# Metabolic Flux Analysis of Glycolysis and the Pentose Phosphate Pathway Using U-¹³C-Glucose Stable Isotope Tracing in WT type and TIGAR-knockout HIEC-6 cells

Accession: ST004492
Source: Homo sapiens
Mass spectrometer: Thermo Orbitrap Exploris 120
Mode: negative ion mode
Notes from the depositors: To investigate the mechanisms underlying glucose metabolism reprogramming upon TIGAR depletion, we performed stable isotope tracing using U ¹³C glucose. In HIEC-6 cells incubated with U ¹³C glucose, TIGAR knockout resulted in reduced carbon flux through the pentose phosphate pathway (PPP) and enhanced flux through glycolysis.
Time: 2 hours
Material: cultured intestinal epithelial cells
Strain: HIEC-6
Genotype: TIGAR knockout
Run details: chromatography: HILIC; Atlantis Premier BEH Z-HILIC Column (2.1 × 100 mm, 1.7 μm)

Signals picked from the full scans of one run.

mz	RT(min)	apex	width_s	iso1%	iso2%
378.055	5.04	2.7e5	3	12	-
460.058	5.04	2.7e5	3	-	-
272.007	5.04	2.3e5	2	-	-
351.971	5.04	1.9e5	3	-	-
299.026	5.05	1.1e6	2	4	-
140.012	5.05	1.1e6	2	-	-
152.996	5.05	8.1e5	2	3	-
78.959	5.05	5.9e5	3	-	-
533.089	5.05	3.5e5	2	14	-
311.979	5.05	2.9e5	2	-	-
217.059	5.05	2.7e5	1	-	-
688.124	5.05	2.6e5	2	15	-
277.953	5.05	2.4e5	2	-	-
568.205	5.05	2.3e5	2	-	-
521.999	5.05	1.9e5	1	-	-
215.046	5.05	1.7e5	2	-	-
759.244	5.05	6.8e5	2	29	6
330.987	5.05	3.5e5	3	12	-
556.165	5.05	2.9e5	2	20	-
329.989	5.05	2.5e5	2	-	-
352.969	5.05	1.9e5	3	-	-
296.099	5.05	1.8e5	2	-	-
114.934	5.06	7.1e5	1	-	-
176.895	5.06	6.8e5	2	-	-
273.883	5.06	2.2e5	5	-	-
117.929	5.07	1.6e6	4	9	-
99.926	5.07	3.9e5	20	-	-
203.023	5.07	2.4e5	8	-	-
192.911	5.07	8.9e5	3	-	-
167.997	5.08	3.1e5	3	-	-
85.004	5.09	2.2e5	23	-	-
98.949	5.10	9.2e5	1	-	-
82.954	5.10	8.3e5	1	-	-
100.946	5.10	3.4e5	1	-	-
116.972	5.11	4.4e5	5	-	-
191.984	5.11	7.0e5	4	-	-
190.986	5.11	2.7e5	18	-	-
117.929	5.12	1.4e6	3	-	-
168.989	5.14	4.8e5	6	-	-
283.029	5.14	1.8e5	12	-	-
201.025	5.15	1.7e6	33	14	-
236.971	5.15	1.6e6	38	-	-
117.929	5.15	1.4e6	1	-	-
480.985	5.15	3.4e5	14	-	-
211.929	5.15	2.4e5	12	-	-
78.959	5.17	2.5e5	1	-	-
168.989	5.19	4.5e5	2	-	-
203.023	5.19	2.5e5	2	-	-
117.929	5.19	1.4e6	2	-	-
346.056	5.19	4.6e5	3	-	-
306.077	5.20	1.5e6	3	11	5
168.989	5.20	4.8e5	1	-	-
117.929	5.21	1.5e6	2	-	-
192.911	5.21	7.3e5	2	-	-
114.934	5.21	6.7e5	3	-	-
78.959	5.21	5.0e5	7	-	-
328.059	5.21	2.8e5	3	12	-
191.984	5.22	6.8e5	11	-	-
176.895	5.22	5.7e5	9	-	-
161.046	5.22	3.1e5	3	13	30
192.911	5.23	7.7e5	2	-	-
664.118	5.23	4.7e5	2	26	-
235.979	5.23	1.7e5	1	-	-
168.989	5.25	4.6e5	2	-	-
117.929	5.26	1.3e6	1	-	-
98.949	5.26	3.1e5	2	-	-
114.934	5.26	6.4e5	6	-	-
118.918	5.26	5.6e5	1	-	-
82.954	5.26	4.0e5	1	-	-
137.892	5.26	2.1e5	24	-	-
235.980	5.26	1.8e5	1	-	-
168.989	5.27	5.0e5	4	-	-
99.926	5.27	3.4e5	7	-	-
114.949	5.27	3.0e5	4	-	-
117.929	5.28	1.4e6	1	-	-
644.039	5.28	2.6e5	2	20	-
719.020	5.28	1.8e5	2	34	-
562.036	5.28	5.6e5	2	16	-
684.084	5.28	5.0e5	2	25	7
744.106	5.28	2.6e5	2	26	-
545.071	5.29	1.4e6	3	11	4
667.119	5.29	5.7e5	3	20	-
100.934	5.29	1.7e6	1	-	-
238.940	5.29	1.8e5	2	-	-
136.892	5.30	1.8e6	25	-	-
167.966	5.30	3.8e5	1	-	-
250.031	5.30	3.3e5	2	-	-
853.119	5.30	3.2e5	2	38	26
181.976	5.30	8.8e5	1	-	-
201.981	5.30	7.0e5	1	-	-
318.077	5.30	6.8e5	4	-	-
98.939	5.30	6.3e5	1	-	-
150.059	5.30	5.6e5	1	-	-
159.939	5.30	3.4e5	9	-	-
418.002	5.30	3.1e5	2	-	-
403.556	5.30	2.6e5	2	-	-
404.559	5.30	2.4e5	3	-	-
104.062	5.30	2.1e5	2	-	-
866.073	5.30	2.0e5	2	53	-
215.961	5.31	1.3e6	1	12	-
166.960	5.31	7.9e5	1	-	-
831.137	5.31	5.2e5	2	34	31
331.024	5.31	2.2e5	2	-	-
231.099	5.31	1.6e6	2	11	-
228.945	5.31	3.5e5	3	-	-
198.958	5.31	3.4e5	3	-	-
809.155	5.31	2.5e5	3	-	-
308.099	5.31	2.2e5	2	-	-
406.002	5.31	1.9e5	3	-	-
563.015	5.32	4.4e5	3	33	-
244.974	5.32	4.0e5	3	-	-
140.981	5.32	3.9e5	3	-	-
196.895	5.32	3.7e5	2	-	-
132.924	5.32	3.5e5	3	-	-
249.985	5.32	3.2e5	2	-	-
83.931	5.32	2.6e5	3	-	-
216.961	5.32	2.6e5	2	-	-
552.989	5.32	2.3e5	2	-	-
199.966	5.32	2.1e5	3	-	-
265.148	5.32	1.9e5	2	-	-
574.971	5.32	1.8e5	3	-	-
578.901	5.32	1.7e5	20	-	-
98.939	5.32	1.6e6	2	-	-
246.971	5.32	1.5e6	3	-	-
243.976	5.32	1.5e6	3	6	17
262.985	5.32	1.5e6	3	6	21
359.045	5.32	1.4e6	3	15	-
98.025	5.32	1.3e6	3	-	-
104.063	5.32	1.2e6	2	-	-
371.998	5.32	1.2e6	3	-	-
261.987	5.32	1.1e6	3	11	48
86.954	5.32	1.0e6	3	-	-
229.967	5.32	1.0e6	3	12	11
102.932	5.32	8.7e5	3	-	-
193.026	5.32	7.8e5	3	17	27
187.984	5.32	7.7e5	3	-	-
132.049	5.32	6.7e5	2	-	-
351.026	5.32	6.3e5	2	20	35
111.009	5.32	6.3e5	3	-	-
228.961	5.32	6.1e5	3	15	20
105.066	5.32	5.9e5	2	-	-
540.036	5.32	5.3e5	2	-	-
209.950	5.32	4.9e5	2	-	-
114.949	5.32	4.2e5	6	-	-
323.949	5.32	4.1e5	2	-	-
372.996	5.32	3.7e5	2	-	-
225.966	5.32	3.7e5	3	-	-
113.926	5.32	3.6e5	2	-	-
211.028	5.32	3.5e5	1	-	-
195.051	5.32	3.3e5	4	-	-
562.018	5.32	3.3e5	2	-	-
565.022	5.32	3.2e5	2	-	-
129.032	5.32	3.1e5	1	-	-
530.087	5.32	2.9e5	3	-	-
133.052	5.32	2.8e5	2	-	-
331.055	5.32	2.8e5	2	-	-
156.960	5.32	2.7e5	2	-	-
137.986	5.32	2.7e5	3	-	-
120.032	5.32	2.5e5	31	-	-
305.938	5.32	2.4e5	2	-	-
154.968	5.32	2.3e5	2	-	-
744.007	5.32	2.3e5	2	-	-
332.850	5.32	2.2e5	2	-	-
106.069	5.32	2.0e5	2	-	-
266.909	5.32	1.9e5	3	-	-
169.974	5.32	1.9e5	2	-	-
375.002	5.32	1.9e5	3	-	-
203.087	5.33	1.7e6	2	-	-
191.020	5.33	1.5e6	2	-	-
84.939	5.33	1.5e6	3	-	-
166.960	5.33	1.3e6	2	-	-
201.071	5.33	1.1e6	2	23	13
151.063	5.33	9.8e5	2	-	-
352.023	5.33	8.1e5	2	17	16
339.070	5.33	8.0e5	3	19	23
137.965	5.33	6.6e5	3	-	-
225.981	5.33	6.3e5	2	-	-
138.949	5.33	5.9e5	2	-	-
163.966	5.33	5.1e5	3	-	-
103.949	5.33	4.3e5	2	-	-
528.080	5.33	4.2e5	3	26	-
373.008	5.33	3.8e5	2	-	-
248.978	5.33	3.6e5	2	-	-
221.077	5.33	3.1e5	2	-	-
129.019	5.33	3.1e5	2	-	-
521.983	5.33	3.1e5	21	-	-
121.970	5.33	3.1e5	3	-	-
217.967	5.33	3.0e5	2	-	-
181.955	5.33	2.7e5	2	-	-
199.987	5.33	2.6e5	2	-	-
353.037	5.33	2.3e5	2	-	-
112.012	5.33	2.0e5	2	-	-
138.969	5.33	1.9e5	2	-	-
253.987	5.33	1.8e5	3	-	-
250.988	5.33	1.7e5	2	-	-
542.031	5.33	1.7e5	2	-	-
541.033	5.33	8.3e5	2	27	-
361.052	5.33	4.7e5	3	-	-
374.005	5.33	4.5e5	2	-	-
430.002	5.33	4.4e5	2	-	-
